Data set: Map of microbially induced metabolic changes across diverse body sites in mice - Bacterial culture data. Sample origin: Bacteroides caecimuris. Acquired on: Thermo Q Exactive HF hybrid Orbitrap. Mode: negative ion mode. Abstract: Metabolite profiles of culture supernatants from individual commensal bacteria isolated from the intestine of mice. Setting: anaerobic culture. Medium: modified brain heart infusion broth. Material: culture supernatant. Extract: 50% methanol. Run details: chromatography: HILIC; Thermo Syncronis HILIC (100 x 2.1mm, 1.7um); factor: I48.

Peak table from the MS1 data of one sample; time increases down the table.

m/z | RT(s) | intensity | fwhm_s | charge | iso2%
270.119 | 496 | 1.3e4 | 2 | - | -
432.184 | 497 | 1.7e4 | 4 | - | -
563.242 | 497 | 1.7e4 | 3 | - | -
167.996 | 497 | 1.3e4 | 4 | - | -
263.069 | 498 | 8.4e4 | 4 | - | -
470.223 | 498 | 6.9e4 | 4 | 1 | -
380.228 | 498 | 2.8e4 | 6 | 1 | -
245.059 | 498 | 1.8e4 | 3 | - | -
346.160 | 499 | 1.1e5 | 6 | 1 | -
559.271 | 499 | 6.7e4 | 3 | - | -
301.150 | 499 | 4.3e4 | 4 | - | -
406.181 | 499 | 3.7e4 | 4 | - | -
296.100 | 499 | 3.4e4 | 4 | - | -
318.129 | 499 | 2.8e4 | 4 | - | -
407.165 | 499 | 2.7e4 | 3 | - | -
309.108 | 499 | 2.5e4 | 2 | - | -
129.019 | 499 | 2.1e4 | 4 | - | -
359.192 | 499 | 1.9e4 | 4 | - | -
573.265 | 499 | 1.4e4 | 6 | 1 | -
286.139 | 499 | 1.3e4 | 4 | - | -
373.171 | 499 | 1.2e5 | 4 | 1 | -
245.970 | 499 | 1.1e5 | 3 | - | -
332.145 | 499 | 8.4e4 | 4 | 1 | -
133.014 | 499 | 8.3e4 | 4 | - | -
245.042 | 499 | 7.2e4 | 2 | - | -
232.931 | 499 | 6.9e4 | 3 | - | -
236.014 | 499 | 6.8e4 | 3 | - | -
165.018 | 499 | 5.6e4 | 3 | - | -
290.134 | 499 | 5.2e4 | 3 | - | -
484.239 | 499 | 4.0e4 | 4 | 1 | -
514.249 | 499 | 3.8e4 | 4 | - | -
560.255 | 499 | 3.6e4 | 5 | 1 | -
171.910 | 499 | 3.2e4 | 3 | - | -
229.936 | 499 | 3.1e4 | 3 | - | -
594.250 | 499 | 3.0e4 | 3 | - | -
390.868 | 499 | 2.9e4 | 4 | - | -
61.988 | 499 | 2.9e4 | 4 | - | -
431.150 | 499 | 2.8e4 | 3 | - | -
337.061 | 499 | 2.5e4 | 3 | - | -
433.192 | 499 | 2.1e4 | 4 | - | -
